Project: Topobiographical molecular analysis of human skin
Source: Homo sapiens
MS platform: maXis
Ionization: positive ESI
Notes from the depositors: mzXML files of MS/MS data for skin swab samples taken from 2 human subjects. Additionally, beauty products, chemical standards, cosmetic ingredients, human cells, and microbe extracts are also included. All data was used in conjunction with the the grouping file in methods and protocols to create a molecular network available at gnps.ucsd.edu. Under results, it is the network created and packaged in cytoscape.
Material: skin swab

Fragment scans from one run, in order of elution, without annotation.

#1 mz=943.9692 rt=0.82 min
major (>40%)	373.2003 534.9709 540.0043 605.9623 661.5614 737.8860 941.5042

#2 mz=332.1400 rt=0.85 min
major (>40%)	149.0584
moderate (10-40%)	105.0322 150.0627
minor (<10%)	110.1085 133.1013 213.0481 298.0665

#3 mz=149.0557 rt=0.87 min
major (>40%)	105.0330 149.0585
moderate (10-40%)	130.0047
minor (<10%)	105.0708 116.0540 124.0114 132.0033 132.9890 133.0165

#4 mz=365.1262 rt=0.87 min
major (>40%)	95.0447 137.0549 141.9603 166.0857 172.1199 231.9740 233.0958 285.2697 319.0741 319.1547 329.1749
moderate (10-40%)	243.0937

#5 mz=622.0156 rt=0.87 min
major (>40%)	149.9484 209.9485 227.9310 228.9205 232.9167 243.9336 247.9280 248.9214 249.9308 267.9384 274.9383 290.9323 306.9324 307.0125 309.9506 331.9441 353.9587 373.9406

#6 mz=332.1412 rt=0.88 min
major (>40%)	105.0320 149.0587
moderate (10-40%)	150.0625
minor (<10%)	106.0330 109.1032 151.0949 152.0642 191.1780 209.0420 249.1065 306.6782 313.3056 315.2211

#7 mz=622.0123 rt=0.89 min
major (>40%)	121.0974 206.0947 206.9759 207.9512 212.9165 224.9722 225.9275 226.9716 227.9281 228.9113 245.9377 261.2379 263.8602 265.0791 329.9619 377.9241 415.9619 558.0043

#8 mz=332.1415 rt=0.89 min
major (>40%)	149.0586
moderate (10-40%)	105.0325 150.0614
minor (<10%)	127.9905 168.0672 257.2466 277.0722 313.2002 330.2400

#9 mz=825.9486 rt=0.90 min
major (>40%)	171.9974 175.9835 191.9576 229.9135 245.9287 254.9330 288.9283 299.9249 317.9317 329.9330 335.9012 360.9013 371.2058 449.9122 469.9144 561.9168 581.9283 711.9537

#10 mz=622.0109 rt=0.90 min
major (>40%)	102.0322 220.8817 227.9271 228.9048 245.9326 255.2347 267.9387 275.9185 287.9505 289.9399 290.9293 308.9282 331.9518 349.9642 350.9505 371.9571 411.9817 413.9679

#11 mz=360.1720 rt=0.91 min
major (>40%)	105.0336 163.0745
moderate (10-40%)	164.0779 189.0489 251.0308
minor (<10%)	106.0350 117.0191 177.1222 225.2258 240.1729 285.2867 295.0434 323.1875 349.9196

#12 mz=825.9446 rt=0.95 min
major (>40%)	245.8891 247.9280 248.9183 254.9170 262.8953 263.9042 268.8782 272.9442 337.9042 357.9063 358.8871 366.9431 469.9169 471.9016 581.9286 582.9235 693.9398 822.0092

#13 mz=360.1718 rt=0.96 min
major (>40%)	163.0735
moderate (10-40%)	105.0327 164.0748 165.0777
minor (<10%)	116.0484 153.0538 181.0972 196.0280 237.1503 249.1849 286.2812 296.2225 313.1882 319.1379 320.2399 321.0979 331.2211 341.2443

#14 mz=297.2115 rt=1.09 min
major (>40%)	257.2457
moderate (10-40%)	187.1671 239.2335 258.2470 275.2565 276.2615
minor (<10%)	95.0847 99.0795 103.0782 109.1008 117.0880 119.0795 127.1130 149.1344 153.1620 163.0734 240.2435 241.1604

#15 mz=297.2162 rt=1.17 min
major (>40%)	257.2469 275.2558
moderate (10-40%)	115.0742 177.1246 239.2359 241.1573 258.2529
minor (<10%)	95.0818 103.0747 104.0745 105.0687 111.0765 125.1297 137.1362 177.0945 177.1642 219.2092 279.0909

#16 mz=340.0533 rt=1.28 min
major (>40%)	163.0750 338.1061
moderate (10-40%)	105.0325 337.1036
minor (<10%)	117.0147 178.9577 197.0423 223.0824 225.0466 227.0763 239.2338 245.0905 257.0035 277.9231 323.3284 326.0134 337.2306 338.3380

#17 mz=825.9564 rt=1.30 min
major (>40%)	825.9674
moderate (10-40%)	337.8950 433.9416
minor (<10%)	229.9271 230.9243 246.9386 253.9496 263.9050 266.8817 268.8862 315.8998 315.9776 321.9236 357.9090 405.9041 467.9461 581.9335 583.9431

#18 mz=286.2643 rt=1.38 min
major (>40%)	95.0834 129.1242 149.0974 162.1404 163.0759 177.1696 183.2116 201.0255 205.0938 210.0146 227.0343 238.1555 244.0798 262.9951 264.1668 268.0457 269.1797 284.2926

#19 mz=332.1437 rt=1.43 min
major (>40%)	149.0584
moderate (10-40%)	105.0316 150.0606
minor (<10%)	106.0362 125.1296 135.0811 148.8619 187.0582 191.1730 208.1401 210.1384 237.0827 239.2439 245.2241 297.1331 330.2358

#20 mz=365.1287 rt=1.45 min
major (>40%)	116.0509 140.9977 149.0270 195.1243 211.1773 243.0961 247.0864 256.9396 258.2479 267.2632 282.1817 286.2810 319.1588 323.2174 333.7062

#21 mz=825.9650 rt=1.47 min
major (>40%)	825.9653
moderate (10-40%)	245.8925 266.8840 321.9288 357.9082 471.9228 579.9424 693.9265
minor (<10%)	214.9238 245.9367 263.9071 265.9243 270.9440 273.9401 281.9247 337.9023 406.9140 673.9631

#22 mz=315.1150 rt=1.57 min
major (>40%)	149.0585
moderate (10-40%)	105.0320 150.0617 177.0894 313.1685
minor (<10%)	106.0361 109.0989 172.1141 185.0244 209.0821 221.0025 230.2208 243.8996 257.2472 265.1467 267.2715 273.9532 301.1807

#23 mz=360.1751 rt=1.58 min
major (>40%)	163.0745
moderate (10-40%)	105.0345 116.0519 164.0814
minor (<10%)	106.0366 151.0357 167.1737 181.0730 211.0213 213.2191 240.1386 255.1930 268.0131 303.2372 313.2092 321.2118 342.2076 345.2006

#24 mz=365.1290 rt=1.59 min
major (>40%)	365.1339
minor (<10%)	106.0328 116.0496 149.0221 166.1215 169.0426 173.0783 180.9446 194.0704 251.1848 282.9771 285.2724 289.1510 299.0280 305.0714 321.0586 343.8720 359.2484

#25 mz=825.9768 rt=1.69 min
major (>40%)	90.9988 236.9543 263.9020 337.8958 405.9079 433.9550 467.9228 469.9234 471.9109 581.9393 582.9392 693.9474 822.0263
moderate (10-40%)	175.9807 229.9193 252.9462 281.9093 319.9196

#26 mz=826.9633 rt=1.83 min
major (>40%)	263.9026 339.9361 581.9304 693.9572 826.9672
moderate (10-40%)	155.9774 183.9524 202.0274 209.9628 245.8957 265.9017 274.1212 292.8955 293.9376 449.9417 467.9060 480.9536 583.9267

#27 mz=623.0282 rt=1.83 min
major (>40%)	540.0010 623.0262
moderate (10-40%)	195.0660 207.0374 282.9572 295.2001 301.1393 301.2118 337.1766 349.9637 366.1435 369.2238 416.9697 455.9841 457.9902 481.1063 525.2113 559.2536

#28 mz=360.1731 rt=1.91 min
major (>40%)	163.0751
moderate (10-40%)	105.0334 116.0505 164.0766
minor (<10%)	106.0349 123.0390 149.0610 165.0904 189.1607 295.0464 321.2261 331.2195 333.2234

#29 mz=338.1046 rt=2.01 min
major (>40%)	338.1081
moderate (10-40%)	171.1039 194.0676 197.0512 229.1752 239.2367 257.2438 258.8521 303.2232 319.2300 322.0995 331.2102

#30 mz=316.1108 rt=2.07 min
major (>40%)	149.0588
moderate (10-40%)	105.0335 150.0609
minor (<10%)	107.0465 125.0585 155.1045 158.0675 161.0233 169.0633 174.1523 179.1119 186.0806 209.0734 223.0941 225.0494 263.0852 287.0552 290.9659

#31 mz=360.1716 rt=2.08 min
major (>40%)	163.0737
moderate (10-40%)	105.0338 116.0495 164.0798 167.0350 181.0489
minor (<10%)	106.0369 113.0929 117.0555 126.1347 133.0875 157.0992 197.1235 246.0219 267.2747 301.1635 320.9090 358.2693

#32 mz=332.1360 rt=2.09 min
major (>40%)	149.0585
moderate (10-40%)	105.0328 137.0583 150.0602
minor (<10%)	106.0348 107.0507 128.1546 143.0757 151.0642 167.0686 168.0734 241.2429 258.2480 259.0569 290.2169 308.7530 329.1313 330.1348

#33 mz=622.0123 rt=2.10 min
major (>40%)	245.9346 248.9085 274.9280 287.9507 337.1037 393.9634
moderate (10-40%)	125.9895 205.9887 209.9511 255.1453 279.1174 309.9418 310.0153 333.9459 339.1053 343.1092 382.1248 413.9544

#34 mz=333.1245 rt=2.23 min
major (>40%)	149.0584
moderate (10-40%)	105.0334 167.0681
minor (<10%)	106.0348 123.0390 137.0574 138.0644 148.9639 150.0620 151.0556 153.1275 167.9870 192.0482 195.1242 211.0732 283.0875 297.1332 331.2097

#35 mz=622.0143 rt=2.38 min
major (>40%)	206.9724 207.9768 212.9190 249.0405 263.9374 279.1127 291.9317 309.1305 323.1389 323.1783 365.1385 389.1214 393.2188 560.0297 568.5023 579.5295 589.1270 604.1035

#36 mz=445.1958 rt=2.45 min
major (>40%)	265.1428
moderate (10-40%)	217.1200 247.1338 266.1429
minor (<10%)	111.0430 119.0853 123.0795 143.0829 159.0775 167.1044 172.0896 175.0763 199.1070 229.1186 235.1369 262.9242 277.1382 443.0730

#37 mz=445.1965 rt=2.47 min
major (>40%)	265.1423
moderate (10-40%)	193.0839 247.1306 266.1455
minor (<10%)	111.0409 116.0617 133.0637 147.0810 159.0826 199.1047 211.1084 217.1181 229.0759 229.1184 248.1399 283.1514 284.1490 443.2987

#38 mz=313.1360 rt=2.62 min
major (>40%)	149.0592
moderate (10-40%)	105.0332 177.0899 211.0741 237.0874 251.1015 277.1214 295.1313 311.1414
minor (<10%)	131.0471 150.0642 151.0374 199.0766 225.0902 249.0892 267.1376 278.1237 279.2470

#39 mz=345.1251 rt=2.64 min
major (>40%)	163.0741 211.0736
moderate (10-40%)	105.0340 137.0591 152.0640 155.0850 164.0784 181.0493 183.0727 212.0760 225.0907 231.0591 239.1468 248.0781 269.0796 273.0919 291.0988 309.1094

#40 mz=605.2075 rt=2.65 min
major (>40%)	149.0221 221.0938 251.1167 263.1207 270.0839 337.1122 338.1034 365.1336 365.1814 368.1700 407.1705 446.9396 461.0586 471.0117 553.7565 554.0746 580.9516 603.0481

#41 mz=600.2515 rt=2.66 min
major (>40%)	249.1102 267.1211
moderate (10-40%)	250.1126 251.1270 268.1223
minor (<10%)	146.0710 159.0784 161.0928 173.0574 187.0757 189.0879 204.0750 205.0453 206.0886 207.0917 231.0987 270.1264 415.1325

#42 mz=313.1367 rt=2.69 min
major (>40%)	149.0586
moderate (10-40%)	105.0322 150.0621 177.0893 211.0796 225.0882 259.1125 271.2647 277.1189 295.1367 311.1391
minor (<10%)	135.0404 212.0739 235.0653 237.0878 238.0910 279.0277 311.2605

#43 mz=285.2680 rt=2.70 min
major (>40%)	195.1159 201.1871 261.2343 283.1506
moderate (10-40%)	95.0814 99.0794 103.0789 107.0835 111.1163 128.0645 129.1264 153.1250 174.9456 187.1618 210.0952 215.0986 222.2278 253.1454

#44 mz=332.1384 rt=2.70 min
major (>40%)	149.0590
moderate (10-40%)	105.0332 150.0611 277.1206
minor (<10%)	128.0600 145.0635 153.1299 167.0709 181.0623 197.0425 205.0681 209.1868 237.0899 259.1081 267.1349 278.1167 295.1313 309.2527

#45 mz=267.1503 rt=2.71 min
major (>40%)	249.1116 265.1421
moderate (10-40%)	95.0814 101.0652 107.0496 111.0807 121.0622 123.1156 153.0649 173.1332 185.1353 201.1304 203.0686 205.1905 211.1112 217.0831 247.1328 265.1021

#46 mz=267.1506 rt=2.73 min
major (>40%)	265.1395
moderate (10-40%)	97.1005 107.0488 109.1010 144.0548 149.0950 153.1201 159.0804 159.1153 186.0698 188.1148 193.0860 206.0893 209.1124 217.0841 249.1146 265.0497 265.1019

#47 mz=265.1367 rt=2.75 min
major (>40%)	109.0985 111.0437 129.0692 159.0791 159.1142 167.1096 171.0553 190.0621 193.0837 203.0625 205.0871 227.1288 228.1681 231.1449 235.0546 245.1340 249.1080 249.1472

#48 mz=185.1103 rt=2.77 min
major (>40%)	185.1134
moderate (10-40%)	123.0431 127.0954 155.0674 168.9750
minor (<10%)	95.0481 98.9706 102.0902 107.0518 109.1093 123.0831 139.1130 141.9602 143.9594 159.9654 163.1125 169.1228 183.0851

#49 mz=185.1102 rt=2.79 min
major (>40%)	185.1133
moderate (10-40%)	141.9561
minor (<10%)	101.9516 107.0835 109.0657 117.0705 120.0514 123.0786 125.9828 131.0926 132.0344 137.0454 151.0507 165.0596 165.1312 168.9754 183.0635 183.1405

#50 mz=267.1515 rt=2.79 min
major (>40%)	267.1545
moderate (10-40%)	249.1104 265.1427
minor (<10%)	91.0557 95.0465 119.0862 129.0654 137.9640 145.0994 151.1387 156.0527 159.0464 191.0686 229.0788 247.0269 250.1120 250.1468 265.1001

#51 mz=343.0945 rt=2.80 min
major (>40%)	163.0734 181.0473
moderate (10-40%)	105.0321 177.0982 185.1100 199.0612 311.1263 325.0890 327.1591
minor (<10%)	123.0037 135.0788 137.0570 140.0450 180.1564 182.0527 208.2118 263.1981 341.2666

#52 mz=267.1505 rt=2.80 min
major (>40%)	249.1100 265.1386
moderate (10-40%)	93.0721 95.0855 96.0902 115.0550 144.0596 145.0583 160.1112 161.0536 187.0682 197.0090 203.0148 224.9510 231.1004 237.0981 247.1020 250.1108

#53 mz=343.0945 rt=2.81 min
major (>40%)	163.0730 181.0476
moderate (10-40%)	93.0721 105.0332 140.0439 164.0798 199.0558 311.1217 325.0867 341.2667
minor (<10%)	138.0319 165.0827 177.0829 183.1362 189.0595 216.0503 286.2676 341.1822

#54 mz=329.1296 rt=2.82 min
major (>40%)	105.0335 149.0585 237.0901 293.1166 311.1268
moderate (10-40%)	166.0762 182.0739 202.0762 211.0731 213.0817 218.0759 219.0758 225.0880 241.0824 253.1241 275.1040 277.1239 312.1262

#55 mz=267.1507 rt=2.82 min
major (>40%)	249.1115
moderate (10-40%)	109.1043 141.0691 173.0607 194.0537 197.2434 205.0799 235.0899 250.1142 265.1379
minor (<10%)	115.0507 128.0611 161.0939 194.1063 202.0640 212.0622 247.0826 251.1941

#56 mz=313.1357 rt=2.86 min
major (>40%)	149.0585 237.0898 277.1205 295.1301
moderate (10-40%)	105.0329 150.0598 199.0771 211.0739 235.0736 249.0851 249.1255 251.1070 253.0850 253.1196 275.1093 278.1214 293.1097 296.1281

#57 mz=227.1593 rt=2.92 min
major (>40%)	109.1001 123.0795 127.1110 151.1103 209.1517
moderate (10-40%)	97.0633 125.0950 127.0720 133.1009 139.1107 141.0921 149.1296 169.1168 173.1306 189.1114 191.1420 210.1525 225.0643

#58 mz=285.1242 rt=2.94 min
major (>40%)	105.0727 109.0989 117.0856 120.9615 131.1092 137.0617 151.1485 191.1753 192.9916 219.2000 229.2052 243.2263 247.2295 251.0744 257.0989 257.2233 261.0403 263.0780

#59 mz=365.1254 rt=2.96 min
major (>40%)	147.1157 149.0216 149.0609 151.0336 157.0992 204.0444 213.1233 223.0703 241.0699 249.1847 291.1015 304.1934 309.1478 317.8780 319.0453 319.1874 321.1262 363.1784

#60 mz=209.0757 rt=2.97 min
major (>40%)	177.0544 191.0674
moderate (10-40%)	125.0584 131.0454 135.1204 137.0896 145.0267 147.0443 149.0575 150.0597 153.0525 163.0419 166.0599 178.0558 192.0742
minor (<10%)	153.0930 181.0804 196.0195
